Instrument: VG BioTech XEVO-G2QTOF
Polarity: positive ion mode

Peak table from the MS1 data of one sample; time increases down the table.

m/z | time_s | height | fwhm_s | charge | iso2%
147.928 | 498 | 1.3e2 | 6 | - | -
102.034 | 498 | 1.6e2 | 5 | - | -
223.986 | 499 | 1.5e2 | 2 | - | -
128.106 | 499 | 1.7e2 | 1 | - | -
84.081 | 499 | 1.2e2 | 1 | - | -
113.019 | 499 | 1.3e2 | 3 | - | -
335.193 | 500 | 1.3e2 | 2 | - | -
140.997 | 500 | 1.2e2 | 2 | - | -
251.200 | 500 | 1.2e2 | 1 | - | -
419.263 | 500 | 3.7e2 | 1 | - | -
335.204 | 500 | 1.6e2 | 3 | - | -
160.094 | 500 | 1.6e2 | 7 | - | -
223.993 | 501 | 1.6e2 | 3 | - | -
147.932 | 501 | 1.3e2 | 3 | - | -
158.961 | 501 | 2.7e2 | 4 | - | -
113.015 | 501 | 2.2e2 | 5 | - | -
419.259 | 501 | 1.8e2 | 3 | - | -
240.157 | 501 | 1.7e2 | 1 | - | -
279.230 | 502 | 2.6e2 | 2 | - | -
443.322 | 502 | 1.9e2 | 2 | - | -
90.509 | 502 | 1.7e2 | 2 | - | -
131.533 | 502 | 1.5e2 | 1 | - | -
453.256 | 502 | 1.8e2 | 1 | - | -
153.127 | 502 | 1.3e2 | 5 | - | -
453.269 | 502 | 2.2e2 | 1 | - | -
268.179 | 502 | 1.7e2 | 2 | - | -
151.036 | 502 | 1.6e2 | 3 | - | -
450.233 | 502 | 1.3e2 | 3 | - | -
163.036 | 502 | 2.4e2 | 1 | - | -
102.033 | 502 | 1.4e2 | 2 | - | -
130.052 | 502 | 1.2e2 | 2 | - | -
451.156 | 502 | 1.3e2 | 5 | - | -
309.206 | 502 | 1.2e2 | 2 | - | -
267.174 | 503 | 4.3e2 | 4 | - | -
453.261 | 503 | 2.1e2 | 4 | - | -
293.213 | 503 | 1.7e2 | 1 | - | -
449.218 | 503 | 1.7e2 | 3 | - | -
367.149 | 503 | 4.2e2 | 3 | - | -
335.258 | 503 | 4.2e2 | 7 | - | -
715.331 | 503 | 1.4e2 | 2 | - | -
